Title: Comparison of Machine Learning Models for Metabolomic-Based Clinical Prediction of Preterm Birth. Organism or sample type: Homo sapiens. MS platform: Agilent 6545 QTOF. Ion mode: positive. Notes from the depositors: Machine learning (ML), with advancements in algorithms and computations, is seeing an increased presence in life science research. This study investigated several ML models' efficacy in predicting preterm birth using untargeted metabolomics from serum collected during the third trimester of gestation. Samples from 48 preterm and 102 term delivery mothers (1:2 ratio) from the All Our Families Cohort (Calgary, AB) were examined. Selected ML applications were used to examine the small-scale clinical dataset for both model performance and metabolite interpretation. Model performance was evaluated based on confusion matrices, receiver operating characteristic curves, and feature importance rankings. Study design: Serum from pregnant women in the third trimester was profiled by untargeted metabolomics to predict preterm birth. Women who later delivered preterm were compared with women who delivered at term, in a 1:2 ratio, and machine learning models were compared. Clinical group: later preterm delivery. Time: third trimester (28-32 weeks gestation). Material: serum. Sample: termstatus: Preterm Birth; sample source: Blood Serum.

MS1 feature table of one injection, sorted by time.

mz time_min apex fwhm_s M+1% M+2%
255.083 3.32 5.9e2 9 - -
268.116 3.33 1.7e3 13 - -
199.057 3.34 1.3e3 7 - -
179.085 3.34 4.3e2 3 - -
289.088 3.34 8.6e2 9 - -
195.112 3.34 5.8e2 5 - -
205.095 3.34 4.6e2 2 - -
195.074 3.35 1.6e3 4 - -
183.062 3.35 2.6e3 4 - -
254.099 3.35 7.4e2 4 - -
542.293 3.36 1.6e3 3 32 -
182.079 3.36 1.0e3 7 - -
171.062 3.36 5.6e2 7 - -
127.074 3.36 2.6e3 4 - -
207.060 3.36 2.5e3 4 - -
229.104 3.36 2.3e3 20 14 -
201.043 3.36 6.7e2 3 - -
191.029 3.36 5.3e2 3 - -
173.019 3.36 4.9e2 3 - -
98.536 3.36 4.6e2 3 - -
167.067 3.36 4.6e2 10 - -
111.044 3.36 4.4e2 2 - -
247.048 3.37 1.6e3 3 - -
432.208 3.37 1.2e3 4 - -
139.073 3.37 9.9e2 3 - -
145.086 3.37 6.8e2 4 - -
167.997 3.37 5.9e2 3 - -
243.182 3.38 2.8e3 3 29 -
89.530 3.38 1.0e3 3 - -
334.172 3.38 9.9e2 3 - -
351.151 3.38 7.6e2 6 - -
241.068 3.38 2.3e3 3 18 -
367.148 3.38 1.3e3 6 - -
445.240 3.38 9.1e2 3 - -
485.357 3.38 6.5e2 4 - -
202.108 3.38 6.3e2 3 - -
237.073 3.38 5.9e2 4 - -
267.131 3.38 5.8e2 3 - -
163.033 3.39 1.2e3 3 - -
184.097 3.39 1.1e3 3 - -
194.118 3.39 4.4e2 8 - -
506.245 3.39 4.3e2 9 - -
260.149 3.39 6.5e2 4 - -
395.177 3.39 4.6e2 9 - -
321.142 3.40 1.2e3 3 - -
299.159 3.40 6.7e2 3 - -
120.080 3.40 7.9e2 3 - -
189.123 3.40 7.4e2 4 - -
193.084 3.41 8.4e2 3 - -
194.079 3.41 7.9e2 4 - -
277.103 3.41 6.9e2 2 - -
323.100 3.41 2.5e3 3 - -
293.146 3.41 2.2e3 6 - -
256.175 3.41 1.9e3 3 - -
178.083 3.41 1.1e3 8 - -
233.089 3.41 8.2e2 3 - -
340.090 3.41 4.6e2 2 - -
201.109 3.42 1.5e3 6 - -
139.553 3.42 4.9e2 2 - -
223.143 3.43 7.4e2 3 - -
91.006 3.43 4.4e2 4 - -
87.028 3.43 1.1e3 3 - -
145.017 3.43 5.5e2 3 - -
219.053 3.44 1.9e3 4 - -
569.290 3.44 8.7e2 3 - -
73.064 3.44 7.2e2 2 - -
133.051 3.44 5.2e2 3 - -
115.075 3.44 4.6e2 8 - -
111.044 3.44 8.3e2 4 - -
173.018 3.44 8.0e2 4 - -
107.541 3.44 7.0e2 3 - -
89.059 3.44 6.7e2 3 - -
167.002 3.45 7.8e2 3 - -
221.170 3.45 7.5e2 2 - -
295.157 3.45 8.4e2 4 - -
271.077 3.45 5.0e2 4 - -
548.378 3.45 4.6e2 9 - -
117.102 3.46 1.4e3 4 - -
203.053 3.46 7.8e2 5 - -
180.063 3.46 4.6e2 9 - -
478.250 3.46 2.3e3 3 20 -
409.186 3.46 1.8e3 3 26 -
117.057 3.46 1.1e3 3 - -
200.127 3.46 9.9e2 3 - -
267.132 3.46 6.2e2 5 - -
323.156 3.46 5.6e2 3 - -
243.044 3.46 4.6e2 3 - -
130.065 3.47 2.2e3 4 - -
249.060 3.47 1.8e3 4 - -
143.073 3.47 1.7e3 3 - -
142.064 3.47 1.2e3 3 - -
302.146 3.47 1.1e3 3 - -
160.075 3.47 1.1e3 3 - -
617.314 3.47 1.0e3 3 36 -
289.048 3.47 1.0e3 3 - -
379.182 3.47 9.3e2 3 - -
115.054 3.47 7.7e2 4 - -
367.182 3.47 7.7e2 4 - -
91.054 3.47 7.2e2 4 - -
306.038 3.47 5.8e2 5 - -
